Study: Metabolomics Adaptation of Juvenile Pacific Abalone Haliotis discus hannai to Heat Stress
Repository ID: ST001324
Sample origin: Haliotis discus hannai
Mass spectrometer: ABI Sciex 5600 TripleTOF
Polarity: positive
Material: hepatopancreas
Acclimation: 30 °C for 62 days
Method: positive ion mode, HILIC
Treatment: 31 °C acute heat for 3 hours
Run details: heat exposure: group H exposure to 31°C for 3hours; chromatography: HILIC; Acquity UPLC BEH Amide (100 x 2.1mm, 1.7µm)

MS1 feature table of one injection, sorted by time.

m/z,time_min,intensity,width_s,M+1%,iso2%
236.162,2.81,2.8e3,3,-,-
1049.651,2.81,2.6e3,4,62,-
591.432,2.81,2.5e3,4,-,-
598.384,2.82,1.3e4,3,32,-
532.333,2.82,1.1e4,7,-,-
328.249,2.82,9.1e3,5,-,-
1015.664,2.82,6.8e3,3,97,-
143.081,2.82,6.4e3,2,-,-
111.043,2.82,5.9e3,8,-,-
478.327,2.82,5.2e3,4,-,-
327.298,2.82,3.8e3,4,-,-
721.275,2.82,3.6e3,10,-,-
631.515,2.82,3.5e3,4,-,-
226.082,2.83,8.9e3,4,-,-
229.117,2.83,4.9e3,3,-,-
1196.081,2.83,2.8e3,3,-,-
340.247,2.84,1.1e4,3,-,-
470.381,2.84,4.2e3,3,32,-
167.081,2.84,3.8e3,4,-,-
112.049,2.84,3.6e3,4,-,-
211.107,2.84,3.2e3,4,-,-
1031.607,2.85,2.3e4,3,54,-
506.323,2.85,1.9e4,3,24,-
1011.634,2.85,1.4e4,3,66,-
534.284,2.85,1.2e4,3,-,-
594.284,2.85,7.8e3,3,20,-
387.288,2.85,6.8e3,3,-,-
1093.717,2.85,2.5e3,4,103,-
253.092,2.86,2.6e4,3,10,-
1059.631,2.86,2.6e4,3,74,-
1087.664,2.86,1.8e4,3,71,-
1085.652,2.86,1.7e4,4,58,-
1113.690,2.86,1.1e4,3,47,33
762.278,2.86,7.1e3,9,-,-
622.314,2.86,6.8e3,3,-,-
505.177,2.86,6.2e3,3,-,-
119.034,2.86,5.8e3,3,-,-
997.614,2.86,5.0e3,4,-,-
440.338,2.86,4.9e3,4,-,-
273.144,2.86,4.6e3,7,-,-
514.287,2.86,4.1e3,3,-,-
311.146,2.86,3.9e3,3,-,-
1025.651,2.86,3.8e3,4,-,-
110.034,2.86,3.8e3,3,-,-
255.133,2.86,3.1e3,4,-,-
1051.666,2.86,2.8e3,7,-,-
1090.696,2.86,2.8e3,5,-,-
452.311,2.87,2.2e4,3,-,-
1003.574,2.87,1.7e4,2,56,-
152.069,2.87,9.7e3,3,-,-
313.283,2.87,4.5e3,3,-,-
1057.615,2.87,4.3e3,4,70,-
723.293,2.87,3.7e3,6,39,-
446.055,2.87,3.7e3,4,-,-
291.078,2.87,3.2e3,6,-,-
779.281,2.87,3.2e3,15,-,-
1111.665,2.87,2.7e3,3,-,-
1046.621,2.87,2.7e3,3,-,-
1001.556,2.88,1.4e4,3,-,-
245.187,2.88,8.4e3,4,-,-
620.298,2.88,7.1e3,3,-,-
540.656,2.88,7.0e3,3,-,-
444.368,2.88,4.1e3,4,-,-
1024.634,2.88,2.6e3,2,-,-
1043.700,2.89,2.7e4,3,52,-
1083.637,2.89,2.5e4,2,72,-
999.545,2.89,2.3e4,3,-,-
564.303,2.89,1.9e4,3,-,-
584.335,2.89,7.8e3,4,24,-
1022.620,2.89,7.1e3,4,-,-
462.318,2.89,6.5e3,4,-,-
196.081,2.89,6.3e3,3,-,-
144.079,2.89,6.1e3,3,-,-
1021.617,2.89,5.4e3,3,-,-
602.344,2.89,4.8e3,4,-,-
576.326,2.89,4.6e3,3,-,-
601.332,2.89,4.1e3,3,-,-
535.353,2.89,3.4e3,3,-,-
126.066,2.89,2.7e3,3,-,-
490.292,2.90,2.5e4,3,31,-
935.607,2.90,2.5e4,3,-,-
450.297,2.90,2.1e4,3,-,-
558.316,2.90,9.9e3,3,-,-
118.902,2.90,7.6e3,10,-,-
977.653,2.90,3.2e3,6,-,-
282.050,2.90,3.1e3,37,-,-
988.636,2.91,6.9e3,3,-,-
488.273,2.91,6.6e3,3,-,-
987.635,2.91,6.1e3,3,-,-
314.233,2.91,4.9e3,4,-,-
180.086,2.91,2.9e3,4,-,-
719.057,2.91,2.8e3,9,-,-
238.143,2.91,2.8e3,3,-,-
416.336,2.92,2.2e4,3,23,-
963.638,2.92,1.8e4,3,45,-
499.054,2.92,1.4e4,2,-,-
574.313,2.92,1.4e4,4,-,-
1017.692,2.92,7.4e3,3,71,-
709.071,2.92,4.8e3,6,-,-
503.045,2.92,4.8e3,3,-,-
104.106,2.92,3.4e3,5,-,-
552.058,2.92,3.0e3,7,-,-
478.326,2.93,2.6e4,2,26,-
1013.649,2.93,1.3e4,3,65,-
494.815,2.93,1.1e4,3,-,-
527.320,2.93,5.9e3,3,-,-
664.057,2.93,3.1e3,8,-,-
104.967,2.94,2.5e4,4,-,-
108.925,2.94,8.2e3,4,-,-
134.605,2.94,5.5e3,3,-,-
294.132,2.94,5.4e3,2,-,-
587.352,2.94,5.2e3,4,-,-
578.197,2.94,5.2e3,4,-,-
601.324,2.94,3.1e3,4,-,-
436.300,2.94,2.6e3,6,-,-
576.333,2.94,2.5e3,7,-,-
474.257,2.95,1.4e4,2,-,-
605.061,2.95,8.9e3,7,-,-
662.059,2.95,7.0e3,6,-,-
656.068,2.95,4.9e3,6,-,-
495.060,2.95,3.2e3,7,-,-
1194.089,2.95,2.6e3,6,31,-
556.298,2.96,1.0e4,3,39,-
218.101,2.96,4.8e3,4,-,-
239.105,2.97,1.8e4,3,11,-
164.055,2.97,1.3e4,5,-,-
506.322,2.97,1.3e4,4,32,-
603.063,2.97,3.3e3,5,-,-
492.309,2.99,2.6e4,5,29,-
713.065,2.99,1.1e4,6,-,-
711.068,2.99,1.0e4,7,-,-
497.057,2.99,8.9e3,4,-,-
715.060,2.99,8.9e3,7,-,-
660.061,2.99,7.9e3,7,-,-
658.063,2.99,7.7e3,7,-,-
501.052,2.99,7.6e3,8,-,-
607.057,2.99,6.6e3,6,-,-
717.062,2.99,5.5e3,6,-,-
609.056,2.99,4.2e3,7,-,-
444.055,2.99,3.9e3,7,-,-
448.049,2.99,3.2e3,6,-,-
546.282,3.00,1.8e4,2,-,-
390.203,3.00,5.1e3,3,-,-
236.112,3.00,4.1e3,4,-,-
168.064,3.00,3.1e3,5,-,-
505.308,3.00,2.7e3,4,-,-
560.332,3.01,1.8e4,6,40,-
204.085,3.01,1.5e4,4,-,-
586.349,3.01,9.7e3,6,-,-
568.336,3.01,9.2e3,3,39,-
186.074,3.01,7.8e3,5,-,-
488.272,3.01,7.2e3,3,-,-
565.242,3.01,7.0e3,3,-,-
138.053,3.01,6.4e3,4,-,-
426.260,3.01,5.4e3,3,-,-
104.106,3.01,5.2e3,3,-,-
359.257,3.01,3.0e3,4,-,-
611.182,3.01,2.9e3,69,-,-
129.065,3.01,2.7e3,3,-,-
721.284,3.01,2.7e3,4,-,-
686.202,3.01,2.5e3,6,48,-
329.242,3.02,2.7e4,23,31,-
558.317,3.02,2.6e4,4,36,-
490.289,3.02,2.5e4,3,25,-
312.131,3.02,1.8e4,2,-,-
335.125,3.02,1.7e4,3,-,-
414.321,3.02,1.6e4,4,14,-
289.083,3.02,1.2e4,9,-,-
162.075,3.02,9.7e3,3,-,-
760.260,3.02,8.7e3,3,-,-
249.143,3.02,8.3e3,3,-,-
429.317,3.02,7.6e3,5,-,-
243.169,3.02,7.3e3,8,-,-
777.268,3.02,7.1e3,4,42,-
532.300,3.02,6.8e3,3,-,-
762.275,3.02,6.2e3,3,-,-
766.296,3.02,5.9e3,3,-,-
760.417,3.02,5.8e3,3,-,-
758.247,3.02,4.8e3,4,-,-
708.302,3.02,4.3e3,5,37,-
387.258,3.02,3.9e3,3,-,-
775.249,3.02,3.8e3,3,38,-
810.468,3.02,3.7e3,3,-,-
412.305,3.02,3.7e3,5,-,-
779.281,3.02,3.1e3,7,-,-
555.256,3.02,3.0e3,3,-,-
367.233,3.02,2.6e3,6,-,-
478.290,3.03,2.1e4,3,33,-
258.180,3.03,1.7e4,25,16,-
291.153,3.03,6.5e3,3,-,-
358.256,3.03,6.1e3,6,-,-
681.356,3.03,4.8e3,3,-,-
307.093,3.03,4.5e3,8,-,-
323.131,3.03,4.4e3,4,-,-
127.031,3.03,4.4e3,25,-,-
310.211,3.03,2.9e3,3,-,-
499.401,3.03,2.9e3,22,-,-
221.085,3.03,2.9e3,6,-,-
328.257,3.03,2.8e3,24,-,-
93.069,3.03,2.8e3,27,-,-
706.282,3.03,2.6e3,7,-,-
566.306,3.04,1.8e4,3,29,-
278.106,3.04,8.3e3,15,-,-
196.096,3.04,5.2e3,3,-,-
461.347,3.04,4.3e3,3,-,-
182.025,3.04,2.6e3,4,-,-
436.279,3.05,8.7e3,3,-,-
410.291,3.05,4.8e3,4,-,-
313.272,3.05,3.4e3,4,-,-
179.944,3.05,3.0e3,3,-,-
244.128,3.05,2.8e3,7,-,-
414.171,3.05,2.8e3,5,-,-
241.153,3.05,2.7e3,26,-,-
317.138,3.06,2.0e4,4,22,-
112.050,3.06,1.4e4,4,-,-
474.259,3.06,1.3e4,3,-,-
536.331,3.06,7.2e3,3,26,-
420.215,3.06,3.9e3,3,-,-
293.053,3.06,2.8e3,4,-,-
439.361,3.07,6.9e3,3,-,-
540.305,3.07,4.6e3,7,55,-
430.316,3.07,3.2e3,5,-,-
256.299,3.07,2.7e3,19,-,-
440.275,3.09,2.6e4,3,-,-
394.976,3.09,1.4e4,4,16,47
392.979,3.09,7.2e3,4,13,-
420.992,3.10,1.1e4,4,17,44
126.065,3.10,5.6e3,3,-,-
418.995,3.10,5.0e3,4,17,-
462.261,3.10,3.7e3,4,-,-
116.142,3.10,3.6e3,7,-,-
231.168,3.11,1.9e4,9,12,-
533.323,3.11,1.2e4,4,32,-
356.242,3.11,7.8e3,4,32,-
293.168,3.11,3.1e3,6,-,-
482.344,3.11,3.0e3,4,-,-
413.346,3.12,6.0e3,3,-,-
512.369,3.12,2.8e3,3,-,-
566.305,3.14,2.4e4,3,26,6
152.069,3.14,2.0e4,4,-,-
435.330,3.14,5.3e3,3,-,-
433.314,3.14,4.2e3,3,-,-
532.301,3.14,2.5e3,9,-,-
524.261,3.15,6.1e3,3,35,-
456.329,3.15,6.0e3,4,-,-
576.330,3.15,5.4e3,4,32,-
516.297,3.15,5.0e3,4,-,-
71.951,3.15,4.6e3,21,-,-
384.272,3.15,3.9e3,4,-,-
518.284,3.15,3.7e3,3,36,-
457.336,3.15,3.1e3,13,-,-
449.371,3.15,3.0e3,4,-,-
411.331,3.15,2.9e3,3,-,-
119.990,3.16,2.0e4,6,-,-
90.915,3.16,1.4e4,6,-,-
203.111,3.16,6.9e3,23,25,-
180.977,3.16,5.4e3,19,-,-
104.966,3.16,4.3e3,4,-,-
394.248,3.16,3.8e3,23,-,-
386.288,3.16,3.7e3,4,-,-
301.043,3.16,2.5e3,6,-,-
159.031,3.17,2.1e4,22,-,-
140.000,3.17,9.5e3,20,-,-
256.963,3.17,7.0e3,18,7,-
498.399,3.17,5.8e3,23,-,-
538.348,3.17,5.8e3,4,37,-
84.055,3.17,4.5e3,3,-,-
455.318,3.17,3.9e3,5,-,-
452.298,3.17,3.9e3,3,-,-
257.185,3.17,3.7e3,4,-,-
200.057,3.17,3.1e3,19,-,-
374.299,3.17,3.0e3,18,-,-
475.323,3.18,1.8e4,24,27,6
182.046,3.18,1.6e4,3,-,-
260.057,3.18,7.8e3,3,-,-
295.164,3.18,6.1e3,5,-,-
216.177,3.18,4.8e3,22,-,-
170.153,3.18,4.1e3,24,-,-
574.311,3.18,3.1e3,10,38,-
248.127,3.18,2.9e3,3,-,-
126.020,3.18,2.7e3,3,-,-
225.089,3.19,1.0e4,3,13,-
141.137,3.19,9.7e3,22,-,-
160.131,3.19,8.0e3,3,-,-
249.156,3.19,6.4e3,20,-,-
237.156,3.19,6.2e3,23,-,-
393.245,3.20,1.7e4,24,-,-
228.178,3.20,1.2e4,14,-,-
143.053,3.20,1.2e4,21,-,-
392.979,3.20,5.2e3,5,16,-
419.248,3.20,4.7e3,6,32,-
219.089,3.20,4.3e3,21,-,-
240.985,3.20,3.9e3,16,-,-
82.997,3.20,3.4e3,22,-,-
344.241,3.20,3.2e3,4,30,-
748.288,3.22,3.6e3,7,52,-
208.179,3.22,3.1e3,4,-,-
301.137,3.23,3.1e3,4,-,-
250.078,3.24,8.1e3,3,-,-
351.223,3.24,2.9e3,21,-,-
266.052,3.25,2.6e3,4,-,-
346.257,3.27,1.7e4,3,20,-
167.078,3.27,1.2e4,20,8,-
356.241,3.27,2.9e3,4,-,-
280.161,3.28,5.7e3,23,-,-
392.234,3.28,3.8e3,4,57,-
784.467,3.29,2.0e4,6,48,15
423.186,3.29,1.3e4,7,24,-
158.127,3.29,4.7e3,16,-,-
552.290,3.30,1.9e4,3,25,-
374.140,3.30,5.0e3,4,20,-
402.283,3.32,5.6e3,4,23,-
190.088,3.32,4.6e3,3,23,-
360.272,3.32,3.4e3,3,30,-
245.185,3.33,1.5e4,4,15,-
152.069,3.33,1.3e4,5,-,-
111.043,3.33,7.4e3,23,-,-
853.435,3.33,7.3e3,3,44,-
256.047,3.33,7.2e3,3,-,-
475.111,3.33,4.8e3,3,20,-
750.303,3.33,4.3e3,8,48,18
387.258,3.33,4.3e3,8,22,-
697.337,3.33,3.2e3,2,-,-
425.201,3.33,3.2e3,5,-,-
692.380,3.33,3.1e3,2,-,-
339.773,3.33,3.0e3,4,-,-
775.260,3.33,2.8e3,3,-,-
145.096,3.34,1.5e4,23,-,-
454.344,3.34,1.3e4,20,17,-
315.226,3.34,9.0e3,13,29,-
272.195,3.34,6.6e3,25,-,-
121.063,3.34,6.2e3,4,-,-
267.132,3.34,6.1e3,3,-,-
428.299,3.34,6.0e3,4,-,-
250.092,3.34,4.5e3,7,-,-
229.153,3.34,4.0e3,24,-,-
426.283,3.34,3.9e3,4,32,-
484.347,3.34,3.5e3,16,35,-
319.098,3.34,3.2e3,7,-,-
290.084,3.34,3.0e3,15,-,-
281.185,3.34,2.9e3,4,-,-
261.143,3.34,2.7e3,5,-,-
214.142,3.34,2.5e3,25,-,-
627.405,3.34,2.5e3,3,-,-
198.147,3.35,2.1e4,25,-,-
128.069,3.35,1.7e4,24,-,-
228.177,3.35,1.3e4,7,-,-
220.129,3.35,1.1e4,4,17,-
118.085,3.35,5.1e3,24,-,-
415.300,3.35,3.7e3,4,-,-
114.090,3.35,3.3e3,26,-,-
800.463,3.35,2.9e3,5,50,-
409.240,3.35,2.9e3,18,-,-
664.341,3.35,2.8e3,4,39,-
400.267,3.35,2.7e3,4,-,-
330.226,3.37,9.4e3,3,27,-
303.122,3.37,6.5e3,5,23,-
285.227,3.37,3.1e3,22,-,-
209.163,3.37,3.0e3,23,-,-
162.147,3.37,2.5e3,11,-,-
552.290,3.38,1.2e4,2,27,-
295.121,3.40,2.4e4,3,-,-
510.243,3.40,7.8e3,3,29,-
575.122,3.40,6.9e3,3,-,-
397.230,3.41,1.4e4,3,26,-
650.506,3.41,1.3e4,4,43,13
367.054,3.41,1.0e4,8,18,-
556.139,3.41,6.6e3,3,-,-
635.133,3.41,4.8e3,3,31,-
843.195,3.41,3.5e3,3,33,-
690.179,3.41,3.1e3,3,-,-
136.629,3.41,3.0e3,3,-,-
619.157,3.41,2.6e3,5,58,-
119.034,3.42,9.3e3,4,-,-
110.033,3.42,7.6e3,3,-,-
333.174,3.42,3.5e3,5,-,-
177.011,3.42,3.0e3,4,-,-
137.637,3.44,1.8e4,4,-,-
225.552,3.44,8.3e3,3,27,-
93.056,3.44,6.6e3,4,-,-
718.173,3.44,4.9e3,3,-,-
351.077,3.44,3.6e3,5,-,-
236.021,3.45,1.7e4,4,12,-
170.047,3.45,1.2e4,3,-,-
106.028,3.45,1.2e4,6,-,-
536.162,3.45,1.0e4,71,-,-
220.045,3.45,4.7e3,4,-,-
316.222,3.45,4.2e3,3,-,-
313.057,3.45,3.9e3,4,-,-
702.196,3.45,3.0e3,3,-,-
144.137,3.46,2.2e4,26,-,-
116.045,3.46,1.7e4,6,-,-
80.048,3.46,8.6e3,3,-,-
178.007,3.46,5.3e3,3,-,-
265.128,3.47,2.3e4,7,22,-
196.107,3.47,8.9e3,7,-,-
197.101,3.47,2.8e3,6,-,-
528.263,3.49,2.0e4,4,27,10
295.122,3.49,1.9e4,3,-,-
473.248,3.49,7.3e3,3,-,-
